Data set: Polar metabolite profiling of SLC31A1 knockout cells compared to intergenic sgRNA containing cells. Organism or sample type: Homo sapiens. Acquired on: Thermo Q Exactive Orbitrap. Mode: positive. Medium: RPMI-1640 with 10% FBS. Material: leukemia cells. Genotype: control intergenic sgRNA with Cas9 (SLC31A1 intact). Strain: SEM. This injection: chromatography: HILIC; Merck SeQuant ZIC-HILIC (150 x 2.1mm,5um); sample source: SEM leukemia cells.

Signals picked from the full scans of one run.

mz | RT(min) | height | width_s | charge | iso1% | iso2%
355.113 | 8.72 | 3.2e5 | 22 | - | - | -
401.118 | 8.72 | 3.2e5 | 5 | - | - | -
260.087 | 8.74 | 1.5e6 | 8 | - | - | -
212.084 | 8.74 | 7.0e5 | 17 | - | - | -
371.108 | 8.74 | 6.1e5 | 11 | - | - | -
327.118 | 8.74 | 5.2e5 | 14 | - | - | -
361.123 | 8.74 | 4.5e5 | 46 | - | - | -
340.102 | 8.74 | 4.1e5 | 28 | - | - | -
295.092 | 8.74 | 3.4e5 | 28 | - | - | -
375.198 | 8.74 | 3.3e5 | 9 | - | - | -
135.055 | 8.76 | 1.4e6 | 10 | - | - | -
165.066 | 8.76 | 1.3e6 | 16 | - | - | -
127.050 | 8.76 | 1.1e6 | 13 | - | - | -
332.146 | 8.76 | 6.2e5 | 8 | - | - | -
74.096 | 8.78 | 1.8e6 | 14 | - | - | -
124.039 | 8.78 | 1.2e6 | 21 | - | - | -
193.061 | 8.78 | 1.1e6 | 11 | - | - | -
289.111 | 8.78 | 4.0e5 | 15 | - | - | -
152.034 | 8.80 | 1.7e6 | 14 | - | - | -
219.117 | 8.82 | 3.0e5 | 14 | - | - | -
164.085 | 8.84 | 1.8e6 | 13 | - | - | -
402.132 | 8.84 | 5.5e5 | 8 | - | - | -
395.015 | 8.84 | 4.5e5 | 24 | - | - | -
274.111 | 8.84 | 4.4e5 | 10 | - | - | -
124.073 | 8.84 | 3.1e5 | 8 | - | - | -
247.167 | 8.84 | 2.6e5 | 7 | - | - | -
135.102 | 8.84 | 2.6e5 | 8 | - | - | -
191.055 | 8.84 | 2.4e5 | 6 | - | - | -
110.071 | 8.86 | 2.2e6 | 13 | - | - | -
107.065 | 8.86 | 1.8e6 | 11 | - | - | -
104.107 | 8.86 | 1.7e6 | 6 | - | - | -
78.067 | 8.86 | 1.5e6 | 11 | - | - | -
132.060 | 8.86 | 6.6e5 | 8 | - | - | -
86.096 | 8.86 | 4.9e5 | 8 | - | - | -
294.109 | 8.86 | 4.1e5 | 14 | - | - | -
271.044 | 8.86 | 2.5e5 | 9 | - | - | -
269.113 | 8.88 | 2.2e6 | 13 | 1 | 15 | -
257.999 | 8.88 | 1.1e6 | 14 | - | - | -
98.984 | 8.88 | 7.0e5 | 7 | - | - | -
362.083 | 8.88 | 6.6e5 | 6 | - | - | -
71.073 | 8.88 | 4.8e5 | 9 | - | - | -
229.118 | 8.88 | 4.7e5 | 8 | - | - | -
123.044 | 8.88 | 3.8e5 | 9 | - | - | -
392.055 | 8.88 | 2.4e5 | 7 | - | - | -
355.023 | 8.89 | 6.3e5 | 18 | - | - | -
284.106 | 8.89 | 4.2e5 | 7 | - | - | -
86.096 | 8.91 | 6.0e5 | 8 | - | - | -
135.095 | 8.91 | 5.8e5 | 10 | - | - | -
432.143 | 8.91 | 5.5e5 | 7 | - | - | -
391.063 | 8.91 | 5.5e5 | 23 | - | - | -
296.065 | 8.91 | 4.2e5 | 8 | - | - | -
114.066 | 8.91 | 3.8e5 | 6 | - | - | -
259.108 | 8.93 | 2.0e6 | 11 | - | - | -
666.131 | 8.93 | 1.0e6 | 13 | 1 | 30 | -
165.084 | 8.93 | 4.1e5 | 9 | - | - | -
180.029 | 8.93 | 2.9e5 | 11 | - | - | -
166.062 | 8.93 | 2.9e5 | 9 | - | - | -
163.061 | 8.93 | 2.8e5 | 10 | - | - | -
191.164 | 8.93 | 2.4e5 | 13 | - | - | -
98.984 | 8.95 | 7.8e5 | 7 | - | - | -
335.091 | 8.95 | 4.3e5 | 22 | - | - | -
415.008 | 8.95 | 2.5e5 | 10 | - | - | -
186.095 | 8.95 | 2.4e5 | 45 | - | - | -
133.063 | 8.97 | 7.5e5 | 9 | - | - | -
197.056 | 8.97 | 6.7e5 | 15 | - | - | -
299.123 | 8.97 | 4.1e5 | 20 | - | - | -
230.102 | 8.97 | 2.7e5 | 20 | - | - | -
426.123 | 8.97 | 2.6e5 | 17 | - | - | -
164.091 | 8.99 | 8.4e5 | 20 | - | - | -
304.113 | 8.99 | 3.8e5 | 13 | - | - | -
296.097 | 8.99 | 3.0e5 | 23 | - | - | -
224.101 | 8.99 | 2.4e5 | 9 | - | - | -
357.118 | 9.01 | 6.6e5 | 8 | - | - | -
305.097 | 9.01 | 4.3e5 | 15 | - | - | -
405.209 | 9.01 | 3.8e5 | 13 | - | - | -
230.078 | 9.01 | 3.7e5 | 6 | - | - | -
358.114 | 9.03 | 2.0e6 | 10 | 1 | 12 | -
182.045 | 9.03 | 1.9e6 | 14 | - | - | -
261.058 | 9.03 | 1.1e6 | 16 | - | - | -
149.044 | 9.03 | 6.8e5 | 9 | - | - | -
379.029 | 9.03 | 5.7e5 | 8 | - | - | -
240.050 | 9.03 | 4.6e5 | 13 | - | - | -
374.074 | 9.03 | 4.4e5 | 7 | - | - | -
221.065 | 9.03 | 3.0e5 | 18 | - | - | -
284.097 | 9.03 | 2.7e5 | 8 | - | - | -
209.056 | 9.03 | 2.4e5 | 20 | - | - | -
189.037 | 9.05 | 1.9e6 | 9 | - | - | -
363.070 | 9.05 | 1.1e6 | 10 | - | - | -
239.095 | 9.05 | 9.9e5 | 14 | - | - | -
338.107 | 9.05 | 7.1e5 | 18 | - | - | -
430.135 | 9.05 | 6.0e5 | 8 | - | - | -
384.113 | 9.05 | 5.2e5 | 10 | - | - | -
305.067 | 9.05 | 4.7e5 | 9 | - | - | -
131.081 | 9.05 | 4.2e5 | 9 | - | - | -
323.108 | 9.05 | 3.9e5 | 17 | - | - | -
184.081 | 9.05 | 3.5e5 | 13 | - | - | -
379.043 | 9.05 | 3.4e5 | 6 | - | - | -
328.123 | 9.05 | 3.2e5 | 10 | - | - | -
363.139 | 9.05 | 3.0e5 | 20 | - | - | -
258.055 | 9.05 | 2.9e5 | 18 | - | - | -
218.085 | 9.05 | 2.6e5 | 16 | - | - | -
433.145 | 9.05 | 2.5e5 | 8 | - | - | -
216.098 | 9.05 | 2.3e5 | 10 | - | - | -
350.108 | 9.07 | 2.1e6 | 14 | 1 | 15 | -
306.118 | 9.07 | 2.0e6 | 11 | 1 | 13 | -
277.103 | 9.07 | 1.7e6 | 15 | 1 | 11 | -
204.044 | 9.07 | 1.1e6 | 48 | - | - | -
209.085 | 9.07 | 9.3e5 | 14 | - | - | -
205.082 | 9.07 | 8.6e5 | 15 | - | - | -
440.139 | 9.07 | 6.3e5 | 16 | - | - | -
226.092 | 9.07 | 5.7e5 | 10 | - | - | -
177.087 | 9.07 | 4.8e5 | 11 | - | - | -
246.061 | 9.07 | 3.3e5 | 24 | - | - | -
412.144 | 9.07 | 3.0e5 | 46 | - | - | -
362.073 | 9.07 | 2.9e5 | 8 | - | - | -
287.095 | 9.07 | 2.9e5 | 24 | - | - | -
361.123 | 9.07 | 2.8e5 | 20 | - | - | -
452.139 | 9.07 | 2.8e5 | 21 | - | - | -
273.071 | 9.07 | 2.7e5 | 23 | - | - | -
428.081 | 9.07 | 2.6e5 | 8 | - | - | -
335.108 | 9.07 | 2.5e5 | 16 | - | - | -
299.076 | 9.07 | 2.3e5 | 11 | - | - | -
127.050 | 9.07 | 2.2e5 | 40 | - | - | -
505.165 | 9.07 | 2.2e5 | 7 | - | - | -
320.097 | 9.09 | 1.8e6 | 16 | 1 | 12 | -
380.118 | 9.09 | 8.8e5 | 13 | - | - | -
257.076 | 9.09 | 8.7e5 | 14 | - | - | -
365.118 | 9.09 | 5.6e5 | 13 | - | - | -
356.097 | 9.09 | 5.2e5 | 18 | - | - | -
367.134 | 9.09 | 4.5e5 | 13 | - | - | -
295.121 | 9.09 | 3.5e5 | 13 | - | - | -
212.103 | 9.09 | 3.2e5 | 6 | - | - | -
300.107 | 9.09 | 3.1e5 | 21 | - | - | -
424.144 | 9.09 | 3.0e5 | 17 | - | - | -
335.144 | 9.09 | 2.9e5 | 13 | - | - | -
307.113 | 9.09 | 2.9e5 | 20 | - | - | -
233.085 | 9.09 | 2.9e5 | 22 | - | - | -
388.122 | 9.09 | 2.7e5 | 15 | - | - | -
96.044 | 9.09 | 2.6e5 | 11 | - | - | -
436.144 | 9.09 | 2.5e5 | 8 | - | - | -
354.102 | 9.09 | 2.4e5 | 7 | - | - | -
266.066 | 9.09 | 2.2e5 | 14 | - | - | -
197.044 | 9.09 | 2.2e5 | 37 | - | - | -
229.082 | 9.10 | 1.7e6 | 13 | - | - | -
410.129 | 9.10 | 1.0e6 | 14 | - | - | -
336.128 | 9.10 | 7.1e5 | 15 | - | - | -
378.102 | 9.10 | 6.7e5 | 20 | - | - | -
344.097 | 9.10 | 6.6e5 | 16 | - | - | -
317.097 | 9.10 | 6.2e5 | 14 | - | - | -
345.092 | 9.10 | 4.9e5 | 13 | - | - | -
184.108 | 9.10 | 4.9e5 | 20 | - | - | -
359.108 | 9.10 | 3.9e5 | 15 | - | - | -
349.123 | 9.10 | 3.8e5 | 15 | - | - | -
212.106 | 9.10 | 3.7e5 | 10 | - | - | -
338.086 | 9.10 | 3.6e5 | 28 | - | - | -
88.039 | 9.10 | 3.0e5 | 7 | - | - | -
163.079 | 9.10 | 3.0e5 | 9 | - | - | -
281.106 | 9.10 | 2.6e5 | 15 | - | - | -
434.128 | 9.10 | 2.4e5 | 14 | - | - | -
389.118 | 9.10 | 2.4e5 | 8 | - | - | -
333.107 | 9.10 | 2.4e5 | 8 | - | - | -
432.113 | 9.10 | 2.3e5 | 10 | - | - | -
544.173 | 9.10 | 2.2e5 | 16 | - | - | -
259.092 | 9.12 | 2.2e6 | 11 | 1 | 12 | -
148.060 | 9.12 | 1.9e6 | 9 | - | - | -
318.118 | 9.12 | 1.4e6 | 16 | - | - | -
303.118 | 9.12 | 7.3e5 | 17 | - | - | -
166.071 | 9.12 | 6.1e5 | 14 | - | - | -
236.113 | 9.12 | 4.2e5 | 20 | - | - | -
224.076 | 9.12 | 3.9e5 | 8 | - | - | -
318.081 | 9.12 | 3.8e5 | 45 | - | - | -
317.048 | 9.12 | 3.7e5 | 21 | - | - | -
282.060 | 9.12 | 3.6e5 | 16 | - | - | -
270.054 | 9.12 | 3.4e5 | 18 | - | - | -
404.118 | 9.12 | 3.3e5 | 20 | - | - | -
237.108 | 9.12 | 3.0e5 | 10 | - | - | -
293.010 | 9.12 | 2.6e5 | 6 | - | - | -
327.118 | 9.12 | 2.5e5 | 14 | - | - | -
383.217 | 9.12 | 2.3e5 | 41 | - | - | -
337.123 | 9.12 | 2.2e5 | 18 | - | - | -
108.065 | 9.12 | 2.2e5 | 15 | - | - | -
72.081 | 9.14 | 7.9e5 | 10 | - | - | -
300.118 | 9.14 | 7.6e5 | 9 | - | - | -
270.108 | 9.14 | 6.8e5 | 15 | - | - | -
321.129 | 9.14 | 4.8e5 | 17 | - | - | -
298.055 | 9.14 | 4.0e5 | 11 | - | - | -
288.055 | 9.14 | 3.2e5 | 16 | - | - | -
119.045 | 9.14 | 3.1e5 | 12 | - | - | -
386.107 | 9.14 | 3.0e5 | 23 | - | - | -
401.118 | 9.14 | 2.2e5 | 25 | - | - | -
116.071 | 9.16 | 1.9e6 | 13 | - | - | -
323.094 | 9.16 | 1.1e6 | 16 | - | - | -
354.139 | 9.16 | 3.9e5 | 14 | - | - | -
147.055 | 9.16 | 2.8e5 | 14 | - | - | -
178.123 | 9.16 | 2.5e5 | 38 | - | - | -
305.086 | 9.16 | 2.4e5 | 8 | - | - | -
145.061 | 9.16 | 2.4e5 | 9 | - | - | -
355.113 | 9.16 | 2.2e5 | 16 | - | - | -
248.035 | 9.18 | 2.1e6 | 9 | - | - | -
355.068 | 9.18 | 1.4e6 | 30 | - | - | -
257.065 | 9.18 | 1.3e6 | 10 | - | - | -
360.139 | 9.18 | 8.8e5 | 10 | - | - | -
339.108 | 9.18 | 5.0e5 | 5 | - | - | -
192.050 | 9.18 | 2.5e5 | 15 | - | - | -
433.095 | 9.18 | 2.3e5 | 15 | - | - | -
348.070 | 9.20 | 2.2e6 | 10 | 1 | 13 | -
253.082 | 9.20 | 6.4e5 | 13 | - | - | -
243.049 | 9.22 | 2.6e5 | 16 | - | - | -
81.045 | 9.22 | 2.5e5 | 62 | - | - | -
288.070 | 9.24 | 7.2e5 | 21 | - | - | -
149.071 | 9.24 | 2.9e5 | 34 | - | - | -
85.048 | 9.26 | 6.9e5 | 6 | - | - | -
229.118 | 9.26 | 3.1e5 | 15 | - | - | -
128.082 | 9.26 | 3.0e5 | 10 | - | - | -
110.027 | 9.28 | 9.4e5 | 10 | - | - | -
213.050 | 9.28 | 7.3e5 | 13 | - | - | -
147.066 | 9.28 | 4.8e5 | 7 | - | - | -
158.154 | 9.28 | 3.7e5 | 44 | - | - | -
80.049 | 9.28 | 2.3e5 | 11 | - | - | -
123.055 | 9.32 | 2.0e6 | 16 | 1 | 12 | -
131.047 | 9.32 | 1.3e6 | 10 | - | - | -
169.058 | 9.32 | 1.1e6 | 9 | - | - | -
235.634 | 9.32 | 8.0e5 | 10 | - | - | -
542.068 | 9.32 | 4.7e5 | 13 | - | - | -
73.790 | 9.32 | 3.7e5 | 10 | - | - | -
428.036 | 9.32 | 3.7e5 | 10 | - | - | -
358.164 | 9.32 | 3.3e5 | 8 | - | - | -
151.048 | 9.32 | 2.8e5 | 6 | - | - | -
279.159 | 9.32 | 2.8e5 | 26 | - | - | -
242.077 | 9.32 | 2.3e5 | 9 | - | - | -
420.318 | 9.32 | 2.2e5 | 21 | - | - | -
193.037 | 9.33 | 3.7e5 | 13 | - | - | -
293.145 | 9.33 | 3.6e5 | 8 | - | - | -
190.119 | 9.33 | 2.9e5 | 12 | - | - | -
149.060 | 9.33 | 2.3e5 | 22 | - | - | -
219.061 | 9.35 | 1.3e6 | 10 | - | - | -
153.029 | 9.35 | 7.5e5 | 10 | - | - | -
497.161 | 9.35 | 2.2e5 | 8 | - | - | -
302.087 | 9.37 | 1.5e6 | 17 | 1 | 17 | -
183.040 | 9.37 | 9.8e5 | 10 | - | - | -
370.133 | 9.37 | 6.8e5 | 15 | - | - | -
147.084 | 9.37 | 6.6e5 | 14 | - | - | -
373.074 | 9.37 | 5.7e5 | 33 | - | - | -
201.123 | 9.37 | 5.5e5 | 13 | - | - | -
243.061 | 9.37 | 5.0e5 | 11 | - | - | -
85.052 | 9.37 | 3.5e5 | 10 | - | - | -
225.054 | 9.37 | 3.5e5 | 8 | - | - | -
366.057 | 9.37 | 3.2e5 | 6 | - | - | -
344.075 | 9.37 | 3.1e5 | 7 | - | - | -
90.091 | 9.37 | 2.2e5 | 16 | - | - | -
244.165 | 9.37 | 2.2e5 | 14 | - | - | -
206.102 | 9.39 | 1.9e6 | 26 | - | - | -
315.071 | 9.39 | 1.1e6 | 21 | 1 | 16 | -
147.029 | 9.39 | 1.1e6 | 14 | - | - | -
130.056 | 9.39 | 8.5e5 | 14 | - | - | -
231.061 | 9.39 | 4.0e5 | 7 | - | - | -
329.005 | 9.39 | 3.7e5 | 63 | - | - | -
169.986 | 9.39 | 2.3e5 | 8 | - | - | -
368.118 | 9.41 | 7.4e5 | 20 | - | - | -
167.048 | 9.41 | 5.5e5 | 10 | - | - | -
199.071 | 9.41 | 4.8e5 | 22 | - | - | -
73.065 | 9.41 | 2.7e5 | 44 | - | - | -
295.092 | 9.41 | 2.2e5 | 16 | - | - | -
257.113 | 9.41 | 2.2e5 | 10 | - | - | -
444.113 | 9.43 | 6.3e5 | 20 | - | - | -
173.044 | 9.43 | 3.4e5 | 9 | - | - | -
223.071 | 9.43 | 2.2e5 | 24 | - | - | -
168.029 | 9.45 | 2.1e6 | 14 | 1 | 9 | -
116.034 | 9.45 | 1.1e6 | 9 | - | - | -
146.980 | 9.45 | 7.4e5 | 37 | - | - | -
148.004 | 9.45 | 3.4e5 | 12 | - | - | -
297.060 | 9.45 | 2.9e5 | 28 | - | - | -
163.050 | 9.45 | 2.3e5 | 12 | - | - | -
277.199 | 9.45 | 2.2e5 | 36 | - | - | -
452.139 | 9.45 | 2.2e5 | 10 | - | - | -
160.060 | 9.47 | 1.6e6 | 10 | - | - | -
361.182 | 9.47 | 1.4e6 | 10 | 1 | 18 | -
189.087 | 9.47 | 8.0e5 | 15 | - | - | -
261.108 | 9.47 | 6.9e5 | 15 | - | - | -
440.139 | 9.47 | 3.7e5 | 12 | - | - | -
226.082 | 9.47 | 2.7e5 | 10 | - | - | -
289.055 | 9.47 | 2.7e5 | 23 | - | - | -
340.123 | 9.47 | 2.6e5 | 22 | - | - | -
74.023 | 9.47 | 2.5e5 | 17 | - | - | -
144.982 | 9.49 | 1.6e6 | 43 | - | - | -
212.056 | 9.49 | 1.2e6 | 24 | - | - | -
198.040 | 9.49 | 7.4e5 | 10 | - | - | -
473.119 | 9.49 | 7.1e5 | 9 | 1 | 22 | -
446.186 | 9.49 | 6.8e5 | 12 | - | - | -
235.092 | 9.49 | 5.1e5 | 17 | - | - | -
199.108 | 9.49 | 4.7e5 | 26 | - | - | -
393.102 | 9.49 | 4.5e5 | 29 | - | - | -
210.097 | 9.49 | 3.2e5 | 20 | - | - | -
225.050 | 9.49 | 2.4e5 | 6 | - | - | -
169.061 | 9.49 | 2.2e5 | 7 | - | - | -
316.102 | 9.51 | 2.1e6 | 12 | 1 | 16 | -
342.102 | 9.51 | 1.5e6 | 13 | - | - | -
299.123 | 9.51 | 8.1e5 | 13 | - | - | -
376.123 | 9.51 | 7.0e5 | 21 | - | - | -
330.081 | 9.51 | 4.4e5 | 23 | - | - | -
296.097 | 9.51 | 3.3e5 | 22 | - | - | -
208.060 | 9.51 | 2.9e5 | 22 | - | - | -
470.150 | 9.51 | 2.4e5 | 8 | - | - | -
207.040 | 9.51 | 2.3e5 | 10 | - | - | -
394.134 | 9.53 | 1.0e6 | 18 | - | - | -
277.055 | 9.53 | 5.8e5 | 12 | - | - | -
140.071 | 9.53 | 5.5e5 | 13 | - | - | -
324.092 | 9.53 | 3.2e5 | 23 | - | - | -
414.123 | 9.53 | 3.0e5 | 20 | - | - | -
221.085 | 9.53 | 2.8e5 | 14 | - | - | -
311.087 | 9.53 | 2.7e5 | 41 | - | - | -
323.117 | 9.53 | 2.3e5 | 18 | - | - | -
158.081 | 9.53 | 2.2e5 | 17 | - | - | -
247.045 | 9.55 | 2.1e6 | 10 | 1 | 12 | -
277.103 | 9.55 | 1.5e6 | 12 | - | - | -
245.077 | 9.55 | 1.4e6 | 14 | 1 | 12 | -
174.076 | 9.55 | 1.3e6 | 18 | - | - | -
227.066 | 9.55 | 3.8e5 | 17 | - | - | -
285.070 | 9.55 | 3.1e5 | 13 | - | - | -
304.113 | 9.55 | 2.3e5 | 14 | - | - | -
87.044 | 9.57 | 1.8e6 | 10 | - | - | -
228.050 | 9.57 | 1.8e6 | 13 | 1 | 12 | -
101.060 | 9.57 | 1.5e6 | 17 | - | - | -
171.029 | 9.57 | 5.9e5 | 12 | - | - | -
331.113 | 9.57 | 4.4e5 | 18 | - | - | -
347.058 | 9.57 | 3.7e5 | 10 | - | - | -
223.092 | 9.57 | 3.6e5 | 14 | - | - | -
128.071 | 9.57 | 3.3e5 | 18 | - | - | -
372.092 | 9.57 | 3.2e5 | 22 | - | - | -
256.092 | 9.57 | 2.8e5 | 13 | - | - | -
209.056 | 9.57 | 2.2e5 | 23 | - | - | -
86.060 | 9.58 | 1.9e6 | 12 | - | - | -
262.092 | 9.58 | 1.5e6 | 22 | - | - | -
215.066 | 9.58 | 9.7e5 | 29 | - | - | -
154.050 | 9.58 | 8.2e5 | 16 | - | - | -
100.076 | 9.58 | 7.0e5 | 9 | - | - | -
346.113 | 9.58 | 6.4e5 | 20 | - | - | -
424.144 | 9.58 | 2.9e5 | 28 | - | - | -
281.106 | 9.58 | 2.8e5 | 25 | - | - | -
486.145 | 9.58 | 2.8e5 | 10 | - | - | -
248.124 | 9.58 | 2.6e5 | 14 | - | - | -
304.102 | 9.60 | 1.4e6 | 20 | 1 | 17 | -
162.068 | 9.60 | 6.0e5 | 6 | - | - | -
438.124 | 9.60 | 5.5e5 | 21 | - | - | -
433.095 | 9.60 | 4.1e5 | 18 | - | - | -
144.048 | 9.60 | 3.5e5 | 23 | - | - | -
224.055 | 9.60 | 2.4e5 | 23 | - | - | -
386.107 | 9.60 | 2.2e5 | 16 | - | - | -
191.066 | 9.62 | 1.6e6 | 13 | - | - | -
265.111 | 9.62 | 1.5e6 | 29 | 1 | 17 | -
145.061 | 9.62 | 8.7e5 | 10 | - | - | -
370.145 | 9.62 | 6.3e5 | 10 | - | - | -
164.034 | 9.62 | 5.5e5 | 12 | - | - | -
164.067 | 9.62 | 3.2e5 | 39 | - | - | -
237.108 | 9.62 | 2.5e5 | 18 | - | - | -
168.138 | 9.62 | 2.4e5 | 37 | - | - | -
108.065 | 9.62 | 2.3e5 | 18 | - | - | -
254.087 | 9.62 | 2.2e5 | 12 | - | - | -
166.098 | 9.62 | 2.2e5 | 31 | - | - | -
363.092 | 9.64 | 1.4e6 | 20 | 1 | 17 | -
126.055 | 9.64 | 1.3e6 | 14 | - | - | -
229.082 | 9.64 | 1.1e6 | 13 | - | - | -
366.102 | 9.64 | 7.5e5 | 20 | - | - | -
127.039 | 9.64 | 7.4e5 | 13 | - | - | -
327.070 | 9.64 | 6.1e5 | 23 | - | - | -
177.066 | 9.64 | 5.7e5 | 13 | - | - | -
222.037 | 9.64 | 5.0e5 | 10 | - | - | -
425.044 | 9.64 | 3.2e5 | 12 | - | - | -
155.045 | 9.64 | 2.9e5 | 20 | - | - | -
484.165 | 9.64 | 2.7e5 | 15 | - | - | -
267.097 | 9.64 | 2.5e5 | 10 | - | - | -
134.045 | 9.64 | 2.2e5 | 15 | - | - | -
145.050 | 9.66 | 8.6e5 | 14 | - | - | -
273.108 | 9.66 | 7.8e5 | 14 | - | - | -
345.081 | 9.66 | 7.0e5 | 20 | - | - | -
258.061 | 9.66 | 6.9e5 | 14 | - | - | -
403.084 | 9.66 | 6.8e5 | 16 | - | - | -
318.118 | 9.66 | 5.6e5 | 15 | - | - | -
166.071 | 9.66 | 5.1e5 | 15 | - | - | -
194.045 | 9.66 | 3.9e5 | 12 | - | - | -
195.076 | 9.66 | 3.2e5 | 12 | - | - | -
560.181 | 9.66 | 3.0e5 | 10 | - | - | -
136.039 | 9.66 | 2.9e5 | 14 | - | - | -
312.071 | 9.66 | 2.4e5 | 46 | - | - | -
196.081 | 9.66 | 2.2e5 | 14 | - | - | -
434.129 | 9.66 | 2.2e5 | 16 | - | - | -
185.056 | 9.68 | 9.1e5 | 10 | - | - | -
115.039 | 9.68 | 9.1e5 | 12 | - | - | -
375.090 | 9.68 | 5.4e5 | 28 | - | - | -
196.060 | 9.68 | 5.0e5 | 10 | - | - | -
97.028 | 9.68 | 4.9e5 | 14 | - | - | -
221.077 | 9.68 | 4.9e5 | 13 | - | - | -
348.092 | 9.68 | 4.6e5 | 23 | - | - | -
358.076 | 9.68 | 4.0e5 | 10 | - | - | -
163.073 | 9.68 | 3.7e5 | 9 | - | - | -
228.086 | 9.68 | 3.2e5 | 24 | - | - | -
177.087 | 9.68 | 2.6e5 | 25 | - | - | -
114.091 | 9.70 | 8.9e5 | 10 | - | - | -
234.077 | 9.70 | 7.5e5 | 26 | - | - | -
274.055 | 9.70 | 7.0e5 | 16 | - | - | -
